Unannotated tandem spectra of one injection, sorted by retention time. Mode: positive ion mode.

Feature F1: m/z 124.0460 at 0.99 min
53.041 (7), 55.048 (5), 67.040 (4), 77.037 (18), 77.045 (7), 79.053 (10), 80.050 (100), 81.031 (4), 81.060 (33), 90.037 (12), 94.069 (9), 95.072 (10), 96.041 (5), 96.079 (5), 97.068 (7), 106.064 (13), 108.049 (39), 122.058 (5)

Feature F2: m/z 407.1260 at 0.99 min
84.047 (35), 97.034 (21), 130.053 (18), 144.086 (12), 146.064 (13), 159.106 (12), 159.118 (14), 186.042 (12), 221.080 (21), 227.068 (100), 244.162 (48), 261.061 (33), 274.035 (12), 280.021 (14), 280.123 (14), 308.963 (13), 317.070 (12), 343.046 (19)

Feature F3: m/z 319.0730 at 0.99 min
97.029 (7), 109.037 (11), 114.061 (7), 130.050 (7), 135.071 (7), 139.052 (100), 155.099 (7), 157.047 (9), 157.054 (30), 157.072 (7), 157.105 (7), 197.065 (8), 202.054 (13), 208.137 (16), 219.944 (7), 260.100 (15), 260.112 (26), 302.129 (9)

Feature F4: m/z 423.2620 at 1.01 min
84.046 (5), 84.082 (6), 100.067 (5), 114.095 (5), 136.082 (4), 199.114 (5), 207.998 (6), 216.139 (100), 217.144 (14), 230.157 (6), 231.111 (11), 235.114 (5), 235.751 (4), 274.176 (14), 292.098 (4), 301.023 (8), 350.125 (4), 406.208 (9)

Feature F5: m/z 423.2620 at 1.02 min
70.061 (6), 100.110 (5), 113.032 (6), 114.071 (14), 142.108 (32), 147.083 (5), 190.147 (11), 191.092 (14), 216.132 (40), 216.144 (100), 253.989 (6), 257.943 (5), 272.083 (5), 274.207 (7), 297.878 (11), 304.092 (8), 324.128 (6), 352.942 (11)

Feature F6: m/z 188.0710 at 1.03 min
60.045 (6), 65.044 (5), 70.069 (4), 86.061 (56), 87.046 (100), 93.072 (4), 97.062 (4), 100.078 (6), 104.068 (9), 110.107 (9), 117.074 (9), 123.114 (5), 124.125 (10), 126.102 (9), 128.079 (12), 146.090 (6), 146.098 (10), 162.055 (5)

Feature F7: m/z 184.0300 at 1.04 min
57.945 (11), 62.009 (10), 77.047 (9), 84.957 (38), 84.965 (35), 92.046 (12), 95.067 (9), 97.072 (9), 98.964 (10), 108.081 (8), 110.067 (29), 110.102 (17), 112.039 (15), 124.898 (34), 130.023 (7), 139.057 (16), 147.043 (9), 148.043 (100)

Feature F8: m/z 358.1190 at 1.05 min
129.100 (54), 131.083 (79), 142.095 (87), 146.120 (67), 158.090 (56), 167.936 (59), 168.090 (100), 172.102 (56), 182.995 (92), 199.114 (72), 202.026 (85), 206.133 (85), 208.155 (74), 210.036 (90), 218.092 (64), 222.984 (95), 242.009 (69), 311.840 (67)

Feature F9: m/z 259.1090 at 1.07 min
70.070 (9), 86.098 (8), 95.061 (10), 96.088 (9), 112.089 (16), 113.072 (30), 115.085 (11), 116.066 (19), 116.078 (53), 128.072 (8), 130.051 (100), 140.106 (12), 157.105 (24), 158.087 (50), 159.098 (10), 172.869 (11), 174.127 (8), 176.109 (9)

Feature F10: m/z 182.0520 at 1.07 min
55.939 (9), 68.051 (7), 77.043 (8), 81.057 (9), 92.987 (9), 95.059 (12), 97.967 (26), 99.935 (15), 100.929 (9), 106.066 (13), 109.052 (7), 109.072 (6), 117.065 (7), 123.061 (59), 136.075 (66), 137.081 (100), 137.089 (47), 164.068 (16)

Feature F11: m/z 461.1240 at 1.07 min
130.044 (7), 150.063 (4), 181.099 (4), 185.171 (5), 195.102 (8), 203.049 (5), 203.063 (6), 229.034 (3), 230.113 (3), 243.148 (7), 270.123 (7), 320.078 (4), 329.085 (8), 371.104 (6), 389.115 (100), 389.128 (34), 390.122 (18), 433.207 (4)

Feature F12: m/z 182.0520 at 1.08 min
91.055 (18), 95.088 (5), 97.967 (15), 97.974 (12), 100.930 (13), 100.936 (6), 108.080 (9), 108.089 (17), 118.078 (8), 120.085 (7), 121.107 (7), 122.070 (14), 123.055 (41), 136.079 (46), 137.083 (100), 138.089 (6), 140.042 (5), 164.071 (7)

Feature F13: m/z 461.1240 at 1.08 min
175.028 (5), 187.992 (4), 188.096 (4), 200.979 (4), 203.049 (16), 274.991 (4), 277.093 (4), 300.144 (7), 329.089 (12), 329.112 (4), 332.122 (7), 346.125 (9), 372.093 (10), 373.100 (10), 376.940 (6), 389.118 (100), 390.124 (7), 449.483 (6)

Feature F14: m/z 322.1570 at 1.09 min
112.094 (8), 116.072 (23), 120.079 (100), 131.087 (6), 155.004 (7), 155.039 (14), 155.084 (7), 158.094 (13), 175.110 (7), 175.120 (31), 185.957 (7), 190.104 (10), 194.089 (7), 205.990 (13), 206.914 (6), 215.883 (6), 261.163 (7), 304.188 (9)

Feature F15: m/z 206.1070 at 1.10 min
56.053 (5), 84.022 (5), 86.059 (7), 98.096 (10), 114.091 (10), 114.098 (7), 120.083 (7), 126.091 (52), 128.108 (5), 132.046 (9), 133.083 (10), 136.061 (10), 144.103 (100), 146.111 (7), 149.023 (5), 163.089 (6), 171.124 (7), 178.127 (5)

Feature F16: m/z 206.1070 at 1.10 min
77.050 (5), 81.061 (5), 81.068 (5), 98.095 (8), 102.090 (5), 104.070 (12), 114.093 (17), 116.048 (16), 116.056 (12), 120.080 (6), 126.086 (8), 126.093 (32), 131.069 (8), 136.062 (7), 144.101 (100), 144.111 (20), 145.106 (9), 188.969 (9)

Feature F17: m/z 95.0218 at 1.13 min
50.015 (10), 51.026 (16), 51.030 (7), 77.035 (71), 77.041 (100), 77.078 (5), 78.035 (4), 78.044 (10), 79.058 (5)

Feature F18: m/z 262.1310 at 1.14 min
72.051 (13), 96.052 (17), 96.083 (13), 97.028 (20), 112.114 (12), 124.995 (12), 127.040 (31), 130.051 (48), 130.090 (21), 144.059 (12), 144.064 (15), 156.144 (12), 162.078 (16), 174.147 (14), 226.142 (13), 244.156 (100), 244.171 (14), 245.160 (11)

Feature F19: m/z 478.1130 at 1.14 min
126.066 (6), 127.044 (5), 138.054 (13), 138.062 (23), 147.053 (17), 177.057 (6), 187.087 (5), 193.073 (19), 208.962 (4), 209.003 (7), 209.028 (100), 210.029 (5), 253.073 (6), 286.078 (10), 298.071 (18), 298.086 (11), 316.086 (6), 353.086 (6)

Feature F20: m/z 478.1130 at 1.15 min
126.053 (3), 138.053 (8), 153.053 (5), 156.002 (3), 177.060 (4), 193.074 (15), 194.086 (4), 196.008 (3), 209.026 (100), 210.040 (6), 252.080 (3), 282.009 (4), 286.073 (4), 298.068 (7), 298.084 (15), 305.081 (4), 363.206 (4), 425.008 (4)

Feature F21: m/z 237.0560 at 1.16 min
116.948 (4), 118.061 (2), 118.069 (2), 125.030 (2), 128.052 (39), 129.054 (6), 133.072 (3), 146.061 (100), 146.072 (14), 147.066 (4), 149.091 (8), 156.039 (2), 166.123 (3), 174.092 (3), 176.122 (3), 192.085 (2)

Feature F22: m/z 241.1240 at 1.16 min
83.049 (7), 84.081 (46), 96.085 (13), 98.069 (8), 112.043 (6), 114.056 (7), 115.072 (19), 128.107 (42), 136.082 (6), 136.934 (18), 144.096 (13), 144.109 (11), 146.095 (8), 168.100 (24), 196.098 (100), 197.102 (12), 213.156 (6), 224.128 (12)

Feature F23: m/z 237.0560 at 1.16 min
91.056 (3), 101.044 (3), 118.071 (12), 122.099 (2), 128.051 (68), 129.056 (5), 140.110 (3), 146.060 (100), 147.063 (10), 150.061 (2), 151.060 (4), 164.142 (3)

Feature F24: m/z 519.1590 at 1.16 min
143.046 (56), 218.150 (67), 226.060 (32), 226.071 (65), 244.082 (59), 245.087 (61), 298.101 (47), 319.101 (91), 337.008 (39), 352.133 (35), 359.159 (27), 365.059 (55), 429.148 (100), 447.163 (93), 465.216 (30), 482.013 (40), 501.168 (64), 503.176 (29)

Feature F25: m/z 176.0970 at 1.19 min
56.052 (8), 69.069 (8), 70.071 (9), 72.025 (14), 72.988 (10), 79.063 (13), 81.069 (11), 98.096 (100), 98.104 (26), 99.101 (9), 100.113 (8), 101.059 (34), 116.103 (8), 116.975 (9), 116.982 (10), 120.076 (8), 131.059 (7), 158.158 (8)

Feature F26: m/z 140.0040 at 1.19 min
58.939 (9), 64.941 (6), 66.038 (20), 67.018 (11), 76.020 (6), 78.031 (15), 78.036 (8), 80.946 (18), 80.974 (34), 93.054 (5), 94.028 (51), 94.034 (35), 94.070 (28), 95.011 (15), 95.050 (6), 112.078 (11), 122.023 (91), 122.029 (100)

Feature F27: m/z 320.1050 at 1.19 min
60.055 (13), 98.035 (8), 113.108 (10), 130.061 (10), 137.109 (13), 146.059 (23), 156.040 (8), 157.080 (8), 157.092 (9), 158.062 (100), 158.071 (25), 159.059 (8), 173.072 (56), 174.059 (31), 189.082 (9), 202.051 (25), 242.109 (8), 302.150 (9)

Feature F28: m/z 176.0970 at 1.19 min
58.075 (8), 70.062 (8), 70.069 (18), 72.938 (9), 77.038 (5), 79.055 (14), 81.073 (9), 91.051 (7), 98.097 (100), 99.103 (14), 100.112 (12), 101.059 (23), 116.112 (17), 116.984 (9), 131.067 (9), 147.098 (7), 158.149 (11), 158.158 (10)

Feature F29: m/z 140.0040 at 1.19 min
50.018 (10), 66.034 (11), 67.015 (10), 78.038 (15), 80.053 (8), 80.945 (26), 80.976 (10), 92.053 (8), 94.029 (19), 94.036 (26), 95.018 (10), 96.049 (10), 98.966 (11), 110.057 (14), 122.021 (52), 122.026 (100), 122.060 (8), 123.026 (8)

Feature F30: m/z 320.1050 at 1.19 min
58.067 (8), 60.058 (28), 115.066 (9), 128.050 (8), 130.061 (22), 146.060 (43), 157.079 (15), 158.059 (100), 159.060 (8), 162.054 (7), 173.073 (59), 174.055 (21), 175.084 (18), 202.048 (23), 202.058 (22), 202.105 (9), 215.079 (7), 303.110 (8)

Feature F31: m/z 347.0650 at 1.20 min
70.032 (9), 72.081 (9), 157.065 (13), 160.062 (9), 168.045 (9), 169.066 (14), 183.116 (10), 185.043 (13), 199.074 (8), 203.046 (8), 248.121 (8), 257.091 (10), 257.107 (14), 269.040 (9), 274.170 (9), 284.099 (23), 329.086 (100), 329.101 (20)

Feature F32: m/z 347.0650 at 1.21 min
97.063 (7), 102.064 (15), 130.047 (9), 147.082 (6), 148.973 (6), 156.019 (6), 181.029 (6), 185.094 (7), 201.126 (7), 216.985 (5), 218.015 (7), 230.120 (6), 246.967 (6), 247.108 (7), 257.103 (9), 265.014 (13), 329.085 (100), 330.083 (9)

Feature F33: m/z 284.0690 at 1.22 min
82.075 (3), 110.076 (4), 116.108 (3), 120.960 (3), 127.087 (4), 135.028 (18), 135.035 (15), 136.043 (4), 152.058 (100), 172.108 (3), 175.057 (3), 179.989 (3), 182.153 (3), 220.098 (4), 222.104 (15), 231.864 (3), 237.069 (3), 249.181 (4)

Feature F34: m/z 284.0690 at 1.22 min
95.060 (5), 100.079 (4), 107.049 (4), 110.060 (5), 123.080 (4), 127.022 (6), 133.053 (4), 135.024 (8), 135.032 (17), 135.038 (12), 140.967 (5), 152.057 (100), 152.067 (34), 153.053 (5), 153.072 (4), 198.113 (4), 239.066 (5), 241.126 (5)

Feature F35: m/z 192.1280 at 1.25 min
65.040 (10), 79.057 (16), 80.055 (21), 81.074 (25), 96.081 (10), 98.096 (100), 107.078 (11), 111.047 (12), 111.086 (11), 114.094 (29), 116.107 (11), 118.064 (13), 120.084 (21), 134.060 (10), 135.048 (15), 146.100 (14), 152.991 (11), 174.130 (10)

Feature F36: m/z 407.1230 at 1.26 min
100.115 (41), 136.001 (18), 148.071 (18), 151.010 (18), 232.862 (21), 235.073 (25), 244.156 (22), 245.171 (18), 257.976 (20), 260.098 (41), 262.163 (23), 275.074 (21), 302.903 (25), 309.319 (36), 331.015 (20), 339.997 (33), 395.987 (24), 407.127 (100)

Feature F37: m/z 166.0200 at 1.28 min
77.041 (6), 84.958 (22), 84.967 (3), 91.055 (9), 92.043 (3), 92.053 (6), 93.058 (4), 94.068 (8), 104.053 (5), 120.045 (5), 120.082 (100), 121.087 (29), 122.024 (3), 123.070 (3), 130.035 (3), 133.058 (4), 148.040 (65), 151.061 (5)

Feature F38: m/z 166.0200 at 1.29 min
65.040 (6), 77.042 (7), 84.959 (36), 92.049 (11), 94.030 (5), 94.060 (6), 103.054 (5), 104.054 (5), 120.044 (6), 120.081 (100), 121.088 (35), 122.026 (10), 122.062 (7), 138.055 (4), 138.100 (5), 148.043 (95), 149.045 (8), 151.065 (10)

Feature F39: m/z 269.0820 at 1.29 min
82.031 (6), 95.076 (6), 99.058 (12), 107.050 (100), 110.097 (7), 128.060 (6), 137.059 (14), 140.010 (12), 141.004 (6), 146.045 (12), 146.055 (14), 149.100 (6), 165.013 (6), 165.043 (6), 165.050 (10), 177.109 (12), 208.130 (7), 210.122 (7)

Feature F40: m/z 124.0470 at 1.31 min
58.065 (32), 67.021 (17), 77.037 (34), 77.044 (21), 79.052 (17), 79.057 (26), 79.064 (63), 80.050 (100), 81.059 (63), 84.041 (19), 84.048 (26), 94.064 (38), 94.072 (89), 95.057 (29), 96.081 (18), 96.086 (18), 106.065 (68), 109.047 (40)

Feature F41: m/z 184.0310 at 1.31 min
65.038 (4), 65.043 (4), 66.044 (5), 84.957 (9), 84.963 (15), 84.984 (4), 95.056 (6), 95.087 (8), 98.969 (9), 110.060 (11), 120.085 (5), 124.022 (8), 124.896 (6), 136.103 (3), 148.040 (100), 149.039 (5), 167.052 (4), 167.120 (5)

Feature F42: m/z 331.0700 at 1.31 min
75.018 (27), 100.111 (21), 110.065 (22), 113.037 (26), 114.050 (25), 114.948 (34), 127.092 (40), 129.106 (100), 131.021 (21), 147.046 (23), 153.023 (26), 183.151 (22), 188.032 (38), 220.054 (24), 220.065 (26), 229.980 (23), 257.797 (27), 301.123 (22)

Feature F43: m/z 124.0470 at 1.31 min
67.053 (19), 68.012 (33), 69.035 (18), 77.038 (19), 78.036 (30), 80.050 (100), 80.058 (32), 81.049 (19), 81.061 (70), 93.052 (23), 94.072 (28), 95.070 (34), 96.080 (62), 97.085 (24), 108.043 (18), 109.053 (71), 109.059 (83), 122.058 (18)

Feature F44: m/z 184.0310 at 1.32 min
84.962 (25), 92.049 (6), 97.077 (4), 98.960 (4), 98.965 (10), 101.952 (5), 104.051 (7), 110.069 (3), 111.071 (5), 113.052 (3), 122.052 (5), 123.093 (8), 124.898 (9), 125.970 (4), 131.094 (14), 136.099 (18), 148.042 (100), 166.050 (9)

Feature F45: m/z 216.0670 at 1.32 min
70.060 (5), 96.042 (8), 96.048 (7), 97.038 (5), 97.043 (6), 107.092 (5), 109.040 (6), 110.075 (6), 112.054 (7), 113.061 (16), 114.053 (5), 114.064 (9), 126.063 (5), 126.069 (7), 138.066 (18), 139.050 (100), 156.070 (10), 156.081 (20)

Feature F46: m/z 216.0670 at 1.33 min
70.030 (5), 91.052 (5), 96.042 (12), 96.049 (7), 96.054 (6), 100.091 (5), 102.059 (5), 110.071 (7), 111.056 (21), 113.065 (5), 114.073 (10), 120.087 (11), 127.006 (5), 138.065 (17), 138.079 (5), 139.050 (100), 140.051 (11), 156.074 (19)

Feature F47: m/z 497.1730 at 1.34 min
96.045 (9), 126.056 (37), 138.055 (100), 139.062 (9), 144.061 (9), 144.073 (26), 144.831 (7), 168.066 (8), 184.171 (5), 204.085 (30), 204.095 (13), 222.093 (8), 229.959 (6), 332.016 (5), 334.033 (10), 367.261 (8), 409.057 (5), 479.196 (7)

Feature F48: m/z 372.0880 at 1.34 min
81.032 (9), 83.087 (6), 97.026 (5), 106.044 (19), 136.064 (7), 143.954 (12), 155.093 (8), 175.123 (9), 176.056 (100), 177.057 (15), 178.075 (10), 194.066 (16), 194.074 (31), 198.970 (6), 246.005 (6), 253.027 (7), 325.141 (8), 326.128 (7)

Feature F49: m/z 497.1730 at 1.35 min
84.046 (5), 97.035 (8), 109.033 (5), 126.052 (15), 138.054 (100), 144.065 (16), 144.073 (11), 168.071 (28), 186.077 (11), 187.077 (7), 204.089 (25), 204.989 (6), 205.095 (12), 242.070 (5), 261.041 (15), 276.102 (11), 276.112 (5), 391.097 (7)

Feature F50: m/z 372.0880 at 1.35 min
81.048 (6), 97.026 (13), 97.034 (9), 113.064 (9), 116.070 (11), 136.065 (8), 158.105 (14), 160.039 (6), 176.059 (100), 177.058 (12), 194.063 (8), 194.072 (9), 197.071 (6), 251.083 (15), 283.125 (9), 308.100 (8), 330.230 (10), 354.104 (8)

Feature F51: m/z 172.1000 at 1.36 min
71.930 (16), 72.080 (14), 79.057 (13), 86.058 (8), 89.939 (7), 89.947 (10), 94.988 (17), 96.078 (7), 96.083 (21), 113.110 (7), 114.086 (26), 114.092 (100), 114.150 (8), 117.042 (8), 119.086 (12), 134.101 (10), 143.067 (8)

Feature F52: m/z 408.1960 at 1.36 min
83.090 (6), 100.113 (100), 101.120 (8), 130.050 (8), 136.073 (11), 145.054 (6), 189.961 (6), 214.151 (8), 217.008 (7), 217.036 (17), 228.165 (6), 277.128 (6), 278.095 (6), 289.031 (7), 346.062 (22), 348.967 (10), 354.088 (10), 363.050 (9)

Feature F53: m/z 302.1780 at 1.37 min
83.087 (16), 100.114 (100), 101.118 (9), 110.030 (11), 110.072 (8), 111.047 (6), 119.079 (8), 131.038 (8), 143.955 (14), 144.071 (8), 148.052 (11), 150.089 (9), 160.091 (15), 173.090 (10), 174.052 (7), 180.104 (7), 189.044 (7), 259.151 (9)

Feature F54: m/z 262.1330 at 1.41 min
83.088 (9), 97.029 (15), 98.094 (13), 102.061 (19), 112.112 (10), 115.041 (14), 116.113 (8), 127.041 (15), 130.050 (7), 130.084 (10), 144.064 (15), 156.141 (8), 162.080 (11), 162.087 (9), 174.159 (10), 244.155 (100), 244.171 (13), 245.153 (12)

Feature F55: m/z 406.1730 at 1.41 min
83.086 (21), 98.073 (14), 100.113 (100), 128.074 (26), 129.057 (19), 144.100 (11), 198.969 (14), 216.975 (22), 244.158 (15), 264.981 (12), 270.199 (17), 273.084 (10), 274.070 (14), 274.988 (19), 275.113 (11), 277.031 (14), 289.061 (14), 389.113 (13)

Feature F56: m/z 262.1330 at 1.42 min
83.089 (16), 96.043 (13), 97.027 (26), 98.095 (20), 98.100 (10), 109.027 (10), 109.095 (11), 112.111 (18), 113.093 (19), 130.047 (26), 130.053 (14), 138.126 (14), 144.069 (16), 174.151 (21), 203.084 (11), 244.153 (100), 244.165 (44), 245.179 (10)

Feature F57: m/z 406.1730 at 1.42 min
83.086 (5), 100.113 (100), 126.057 (4), 152.045 (4), 178.114 (3), 187.144 (4), 191.985 (4), 213.163 (5), 215.059 (7), 223.092 (17), 267.114 (5), 293.846 (4), 304.809 (4), 312.058 (4), 341.764 (4), 347.094 (4), 352.189 (4), 363.154 (4)

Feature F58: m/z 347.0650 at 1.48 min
105.965 (2), 116.110 (4), 117.069 (2), 123.049 (6), 149.099 (3), 155.007 (3), 157.070 (3), 174.144 (5), 185.040 (25), 190.078 (5), 257.095 (13), 259.972 (3), 307.078 (5), 318.069 (5), 324.131 (4), 329.086 (100), 329.101 (18), 330.091 (18)

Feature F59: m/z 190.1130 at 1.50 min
68.055 (2), 70.069 (3), 74.059 (3), 86.063 (5), 91.055 (3), 104.069 (10), 104.074 (3), 105.075 (7), 110.094 (3), 111.094 (2), 116.054 (2), 116.069 (3), 128.107 (100), 129.111 (10), 130.031 (2), 130.071 (3), 162.094 (4)

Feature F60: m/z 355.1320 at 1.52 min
71.051 (2), 120.045 (16), 121.029 (5), 130.097 (100), 131.099 (3), 162.056 (11), 162.065 (4), 176.101 (9), 176.114 (2), 232.110 (3), 296.122 (9)

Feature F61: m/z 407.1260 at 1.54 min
83.084 (32), 100.112 (100), 115.026 (26), 176.067 (30), 176.102 (24), 201.124 (32), 207.096 (42), 212.993 (27), 221.017 (34), 227.984 (49), 241.012 (33), 244.977 (28), 261.056 (42), 292.995 (36), 302.854 (34), 304.804 (47), 318.067 (24), 331.025 (24)

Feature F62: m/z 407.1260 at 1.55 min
83.088 (16), 100.115 (100), 106.079 (26), 116.105 (18), 160.075 (15), 164.057 (18), 168.060 (18), 185.000 (22), 210.047 (15), 214.993 (15), 220.976 (20), 251.044 (17), 260.001 (22), 268.942 (33), 272.963 (15), 308.177 (21), 331.011 (15), 392.706 (27)

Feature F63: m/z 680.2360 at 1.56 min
252.099 (38), 278.012 (51), 289.973 (100), 329.082 (43), 352.104 (79), 353.984 (55), 361.848 (43), 393.136 (55), 407.965 (53), 434.999 (57), 527.914 (60), 563.697 (43), 582.844 (60), 583.062 (49), 589.820 (45), 598.123 (47), 635.965 (45), 636.003 (45)

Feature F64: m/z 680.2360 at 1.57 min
188.886 (34), 330.145 (45), 356.133 (47), 363.182 (38), 394.956 (34), 455.502 (72), 461.092 (34), 462.986 (34), 483.175 (49), 489.169 (36), 490.182 (34), 551.993 (36), 555.929 (100), 564.276 (55), 572.036 (38), 582.229 (45), 608.073 (42), 645.152 (38)

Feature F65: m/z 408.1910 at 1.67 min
83.087 (5), 100.112 (100), 101.118 (5), 142.060 (12), 145.051 (7), 157.971 (7), 159.086 (6), 165.082 (6), 187.980 (5), 201.011 (6), 222.111 (5), 223.103 (5), 232.096 (5), 241.959 (5), 247.065 (5), 281.159 (10), 289.040 (7), 390.260 (6)

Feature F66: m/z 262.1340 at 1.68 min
83.087 (6), 84.042 (6), 96.043 (11), 97.028 (17), 98.062 (6), 98.103 (5), 114.052 (5), 115.036 (5), 127.040 (7), 130.049 (16), 130.054 (9), 144.066 (39), 162.077 (16), 174.145 (10), 226.147 (12), 244.154 (100), 245.166 (15), 245.179 (7)

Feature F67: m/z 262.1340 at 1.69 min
83.090 (7), 97.027 (7), 112.111 (7), 115.038 (11), 115.043 (6), 126.055 (7), 127.038 (16), 130.049 (10), 130.084 (15), 144.060 (13), 144.069 (27), 145.046 (7), 156.138 (11), 174.150 (10), 226.149 (24), 244.155 (100), 244.168 (18), 245.158 (9)

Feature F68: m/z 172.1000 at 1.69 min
70.030 (10), 71.927 (13), 71.930 (22), 72.933 (9), 72.940 (10), 79.056 (10), 81.064 (10), 81.076 (18), 89.941 (16), 90.904 (8), 94.064 (10), 98.098 (9), 100.991 (11), 114.089 (42), 114.094 (100), 131.933 (17), 157.060 (9), 158.072 (9)

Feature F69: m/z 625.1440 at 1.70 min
204.082 (19), 268.058 (40), 305.098 (23), 380.060 (22), 411.232 (21), 419.113 (100), 419.127 (50), 420.118 (49), 435.914 (23), 446.138 (22), 474.953 (33), 489.110 (33), 507.711 (22), 536.958 (23), 552.041 (39), 560.097 (22), 580.130 (25)

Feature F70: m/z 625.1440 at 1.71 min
156.032 (10), 206.049 (11), 263.079 (8), 273.040 (14), 276.111 (10), 305.103 (10), 312.193 (8), 329.047 (8), 354.988 (8), 400.001 (12), 403.994 (13), 419.121 (100), 420.097 (9), 421.963 (9), 433.862 (11), 435.206 (9), 519.034 (9), 561.877 (14)

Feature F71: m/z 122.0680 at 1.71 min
77.040 (21), 78.043 (9), 79.052 (31), 79.056 (32), 81.069 (9), 94.072 (10), 95.074 (10), 106.065 (100), 107.068 (64), 120.080 (47), 120.089 (23)

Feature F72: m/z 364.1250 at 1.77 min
118.089 (40), 120.089 (14), 134.064 (15), 177.073 (15), 189.053 (20), 207.067 (14), 239.975 (16), 263.977 (23), 264.976 (17), 280.099 (17), 288.146 (21), 299.093 (19), 318.146 (24), 320.158 (100), 320.174 (55), 321.162 (28), 321.175 (24), 346.141 (21)

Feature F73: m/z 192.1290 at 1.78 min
93.057 (100), 94.065 (16), 98.095 (40), 98.102 (18), 118.067 (33), 120.080 (75), 121.053 (29), 121.088 (87), 121.094 (35), 130.121 (64), 130.128 (51), 138.135 (16), 148.075 (23), 149.086 (20), 156.141 (27), 174.149 (18), 177.077 (47), 177.086 (31)

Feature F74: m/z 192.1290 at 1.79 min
93.058 (58), 94.062 (17), 94.070 (13), 98.095 (66), 98.103 (28), 108.082 (26), 116.111 (32), 120.080 (60), 121.090 (100), 130.122 (40), 130.130 (23), 132.076 (17), 132.089 (18), 146.095 (13), 148.078 (17), 148.111 (18), 174.150 (14), 177.083 (34)

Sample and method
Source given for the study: cover crops
Study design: Root exudates of about 19 cover crop species were profiled by untapped LC-MS/MS in data-dependent acquisition mode. Each species has about three replicates, alongside pooled QC and blank samples. The design supports comparing exudate profiles between species.
Preparation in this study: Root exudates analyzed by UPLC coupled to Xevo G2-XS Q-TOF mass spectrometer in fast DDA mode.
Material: root exudate
Study: CoverCrop RootExudates LCMS/MS DDA
Keywords: cover crops
Repository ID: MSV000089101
